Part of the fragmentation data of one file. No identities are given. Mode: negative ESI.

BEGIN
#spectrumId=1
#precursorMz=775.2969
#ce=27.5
mz;intensity (%)
165.055;100
225.076;80
59.012;74
209.081;70
547.197;70
239.092;65
149.060;51
121.028;46
179.070;33
135.044;28
583.217;18
441.155;17
207.066;16
535.197;14
161.060;14
96.959;13
325.108;12
146.037;11
164.047;11
85.028;10
162.031;9
163.039;9
548.202;9
163.076;9
177.054;9
565.206;8
147.045;8
109.028;7
END

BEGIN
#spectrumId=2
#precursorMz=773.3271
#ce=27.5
mz;intensity (%)
96.959;100
78.958;4
END

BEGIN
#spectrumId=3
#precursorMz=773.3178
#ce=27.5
mz;intensity (%)
209.081;100
149.060;42
59.012;34
119.049;13
163.039;11
145.028;7
210.084;6
623.208;5
96.959;5
531.203;4
117.034;3
END

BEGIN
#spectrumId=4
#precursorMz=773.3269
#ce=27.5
mz;intensity (%)
96.959;100
78.958;5
END

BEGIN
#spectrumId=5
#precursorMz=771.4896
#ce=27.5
mz;intensity (%)
279.233;100
61.987;58
213.149;50
59.012;11
253.093;11
183.138;9
280.236;9
195.138;8
235.082;4
END

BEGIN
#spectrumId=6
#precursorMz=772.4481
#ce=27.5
mz;intensity (%)
61.987;100
213.149;6
278.221;5
214.152;5
277.217;4
END

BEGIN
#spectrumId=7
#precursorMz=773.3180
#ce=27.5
mz;intensity (%)
209.081;100
149.060;46
59.012;38
223.098;8
210.085;7
119.049;5
191.071;4
531.203;4
85.028;4
150.063;3
163.039;3
END

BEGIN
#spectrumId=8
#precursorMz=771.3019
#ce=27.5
mz;intensity (%)
209.081;100
149.060;47
59.012;34
210.084;4
END

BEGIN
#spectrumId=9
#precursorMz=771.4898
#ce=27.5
mz;intensity (%)
213.149;100
279.233;92
195.139;19
253.092;19
183.138;13
59.013;12
280.237;9
475.380;6
214.152;4
89.023;3
END

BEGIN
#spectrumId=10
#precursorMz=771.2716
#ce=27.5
mz;intensity (%)
59.013;100
71.013;11
269.103;10
101.023;9
85.028;6
311.114;6
161.045;5
73.028;4
113.023;4
191.055;4
89.023;3
END

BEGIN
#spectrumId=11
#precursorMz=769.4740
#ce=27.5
mz;intensity (%)
213.149;100
277.217;100
195.138;19
253.092;18
183.138;14
59.012;12
278.220;7
214.153;4
235.082;4
473.363;4
END

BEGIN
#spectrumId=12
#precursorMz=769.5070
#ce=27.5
mz;intensity (%)
677.496;100
88.987;90
72.992;59
83.049;44
675.480;38
59.013;27
673.466;24
691.475;24
225.160;23
676.483;21
678.500;19
692.481;17
60.992;16
89.023;15
191.055;11
89.990;11
81.033;10
451.328;10
71.013;10
224.176;9
674.468;8
709.492;7
101.023;7
85.028;6
90.991;5
665.371;5
90.019;5
135.044;5
END

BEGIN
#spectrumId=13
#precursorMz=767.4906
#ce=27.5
mz;intensity (%)
88.987;100
60.992;15
89.023;10
88.003;7
59.013;4
END

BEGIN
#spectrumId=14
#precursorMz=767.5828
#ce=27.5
mz;intensity (%)
415.321;100
416.325;12
END

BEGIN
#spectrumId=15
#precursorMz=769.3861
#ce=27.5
mz;intensity (%)
521.333;100
59.013;16
359.280;16
522.336;11
71.013;11
503.322;8
101.023;7
113.023;5
563.345;4
89.023;4
85.028;4
73.028;3
END

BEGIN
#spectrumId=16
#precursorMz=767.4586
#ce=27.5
mz;intensity (%)
211.133;100
277.217;50
59.012;13
447.223;8
183.138;6
253.093;6
212.136;6
278.220;4
END

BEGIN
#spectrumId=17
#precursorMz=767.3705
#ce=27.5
mz;intensity (%)
519.317;100
357.264;33
59.012;16
520.320;13
71.013;13
339.254;9
501.307;9
101.023;8
89.023;5
113.023;5
561.328;5
85.028;4
327.254;3
73.028;3
END

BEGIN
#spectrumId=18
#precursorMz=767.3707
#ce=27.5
mz;intensity (%)
519.317;100
357.264;19
59.013;14
520.321;14
71.013;12
501.307;9
101.023;7
339.254;5
723.380;4
85.028;4
113.023;4
561.328;4
73.028;4
89.023;4
END

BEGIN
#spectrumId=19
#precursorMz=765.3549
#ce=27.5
mz;intensity (%)
88.987;100
89.023;41
60.992;18
87.007;9
88.003;7
148.909;4
397.136;4
END

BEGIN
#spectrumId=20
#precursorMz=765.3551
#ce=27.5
mz;intensity (%)
517.302;100
59.012;19
355.249;16
518.304;15
71.013;12
499.292;8
337.238;7
101.023;6
113.023;5
559.312;5
325.238;4
89.023;4
73.028;4
85.028;4
END

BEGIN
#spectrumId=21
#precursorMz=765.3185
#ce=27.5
mz;intensity (%)
59.013;100
101.023;19
71.012;17
73.028;15
113.023;9
89.023;9
373.187;7
161.045;6
83.013;5
85.028;4
119.034;3
191.055;3
END

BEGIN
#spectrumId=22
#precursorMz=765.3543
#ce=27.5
mz;intensity (%)
88.987;100
89.023;93
87.007;20
60.992;17
88.003;10
397.135;7
148.909;4
277.218;4
END

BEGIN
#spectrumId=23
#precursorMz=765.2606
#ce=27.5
mz;intensity (%)
173.045;100
603.229;94
191.055;45
93.033;41
59.012;34
71.013;25
423.166;18
89.023;15
205.123;15
604.232;14
429.176;14
101.023;11
85.028;9
249.113;9
113.023;9
161.133;9
111.044;8
155.034;8
137.023;8
119.034;7
161.023;5
765.257;4
135.044;4
174.048;4
585.200;3
END

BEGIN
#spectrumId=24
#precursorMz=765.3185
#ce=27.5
mz;intensity (%)
59.012;100
163.060;80
101.023;65
71.012;60
89.023;42
73.028;41
85.028;25
113.023;21
205.071;21
103.039;20
119.034;17
143.034;15
87.007;13
131.034;12
96.959;12
145.049;11
125.023;9
191.055;9
161.044;7
179.055;7
661.305;7
679.316;6
83.013;6
173.045;6
115.039;6
72.992;5
265.093;5
58.005;5
END

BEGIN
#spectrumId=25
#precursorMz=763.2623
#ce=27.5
mz;intensity (%)
259.093;100
96.968;23
144.029;22
78.958;19
241.083;16
72.008;13
70.029;6
96.044;5
260.097;5
167.082;5
98.024;5
150.055;4
143.045;4
99.007;3
END

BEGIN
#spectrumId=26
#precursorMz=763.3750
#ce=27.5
mz;intensity (%)
87.007;100
88.003;5
END

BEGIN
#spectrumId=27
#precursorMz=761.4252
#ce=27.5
mz;intensity (%)
277.217;100
211.134;98
185.117;65
761.418;48
317.373;24
568.471;24
59.012;24
392.263;24
78.958;23
181.147;23
317.335;22
68.092;19
112.937;19
END

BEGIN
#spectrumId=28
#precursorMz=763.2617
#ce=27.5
mz;intensity (%)
259.093;100
144.029;20
241.082;13
72.008;12
96.968;12
78.958;9
98.023;6
96.044;6
70.028;5
260.095;5
167.081;4
82.029;4
138.055;4
150.055;4
135.045;3
END

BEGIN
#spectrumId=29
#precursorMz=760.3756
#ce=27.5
mz;intensity (%)
82.953;100
84.008;50
84.950;40
83.024;37
397.135;27
277.217;25
71.013;11
84.019;11
59.013;10
415.144;8
101.023;7
61.987;7
89.023;7
113.023;6
700.332;5
179.055;3
235.082;3
278.222;3
END

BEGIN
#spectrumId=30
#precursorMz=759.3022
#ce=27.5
mz;intensity (%)
209.081;100
59.012;47
149.060;46
191.070;7
162.031;6
210.085;6
369.134;5
177.055;5
85.028;4
519.201;3
END

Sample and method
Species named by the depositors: Hemerocallis fulva
Acquired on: Q Exactive
Title: Reference metabolome of Hemerocallis fulva, several tissues, redundant spectra removed
